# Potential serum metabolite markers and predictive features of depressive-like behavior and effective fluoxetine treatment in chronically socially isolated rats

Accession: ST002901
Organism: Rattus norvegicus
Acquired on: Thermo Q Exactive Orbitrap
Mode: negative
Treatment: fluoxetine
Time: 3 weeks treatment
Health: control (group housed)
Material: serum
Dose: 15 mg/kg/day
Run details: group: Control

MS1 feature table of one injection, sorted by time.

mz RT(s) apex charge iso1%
174.003 1004 1.3e5 - -
155.875 1004 6.7e4 - -
335.157 1004 4.5e4 - -
157.873 1004 4.1e4 - -
115.922 1004 1.3e4 - -
220.008 1004 1.3e4 - -
157.088 1004 1.3e4 - -
224.078 1004 1.1e4 - -
219.135 1007 2.4e5 - -
96.961 1007 2.1e5 - -
138.032 1007 3.8e4 - -
239.040 1007 1.8e4 - -
300.042 1007 1.3e4 - -
129.040 1007 9.5e3 - -
173.963 1007 9.4e3 - -
225.100 1011 6.6e5 1 10
75.009 1011 4.3e5 - -
110.074 1011 2.5e4 - -
134.048 1011 1.0e4 - -
103.005 1011 9.9e3 - -
118.928 1011 7.9e3 - -
291.028 1014 5.1e5 1 8
213.086 1014 4.1e5 1 9
128.934 1014 3.7e5 - -
391.128 1014 2.6e5 1 16
153.113 1014 2.5e5 - -
147.031 1014 1.7e5 1 5
332.032 1014 1.4e5 1 13
274.177 1014 1.4e5 - -
277.140 1014 1.1e5 1 13
291.204 1014 1.1e5 - -
313.186 1014 9.6e4 - -
432.132 1014 8.2e4 1 21
293.176 1014 8.0e4 1 23
232.130 1014 6.3e4 - -
191.104 1014 6.2e4 - -
146.096 1014 6.1e4 - -
241.086 1014 4.9e4 - -
275.056 1014 4.0e4 - -
491.228 1014 4.0e4 - -
176.057 1014 3.9e4 - -
532.231 1014 3.8e4 - -
104.955 1014 3.1e4 - -
325.161 1014 3.0e4 - -
259.078 1014 2.9e4 - -
289.033 1014 2.8e4 - -
282.997 1014 2.6e4 - -
151.041 1014 2.6e4 - -
245.023 1014 2.5e4 - -
286.026 1014 2.4e4 - -
381.099 1014 2.3e4 - -
342.088 1014 2.0e4 - -
261.145 1014 1.9e4 - -
527.103 1014 1.8e4 - -
112.983 1014 1.8e4 - -
201.034 1014 1.7e4 - -
389.133 1014 1.6e4 - -
166.015 1014 1.4e4 - -
158.047 1014 1.3e4 - -
221.155 1014 1.2e4 - -
164.948 1014 1.1e4 - -
247.039 1014 1.1e4 - -
175.026 1014 9.2e3 - -
118.031 1014 8.8e3 - -
129.057 1017 3.6e5 - -
135.031 1017 3.4e5 1 5
149.047 1017 1.5e5 - -
129.977 1017 1.3e5 - -
281.000 1017 8.2e4 - -
172.959 1017 7.6e4 - -
89.047 1017 6.6e4 - -
244.167 1017 6.3e4 - -
89.035 1017 5.7e4 - -
140.987 1017 5.1e4 - -
281.073 1017 4.5e4 - -
230.076 1017 4.3e4 - -
459.116 1017 4.1e4 1 23
247.130 1017 3.7e4 - -
217.120 1017 3.6e4 - -
203.057 1017 2.7e4 - -
154.948 1017 2.7e4 - -
359.016 1017 2.4e4 - -
257.112 1017 2.1e4 - -
316.115 1017 2.1e4 - -
349.060 1017 2.0e4 - -
230.997 1017 1.9e4 - -
363.177 1017 1.8e4 - -
187.110 1017 1.7e4 - -
133.052 1017 1.7e4 - -
270.971 1017 1.7e4 - -
236.106 1017 1.5e4 - -
171.067 1017 1.4e4 - -
272.968 1017 1.2e4 - -
205.036 1017 1.2e4 - -
78.959 1017 1.2e4 - -
338.197 1017 1.2e4 - -
295.023 1017 1.0e4 - -
188.057 1017 9.2e3 - -
164.958 1017 8.9e3 - -
134.037 1017 8.6e3 - -
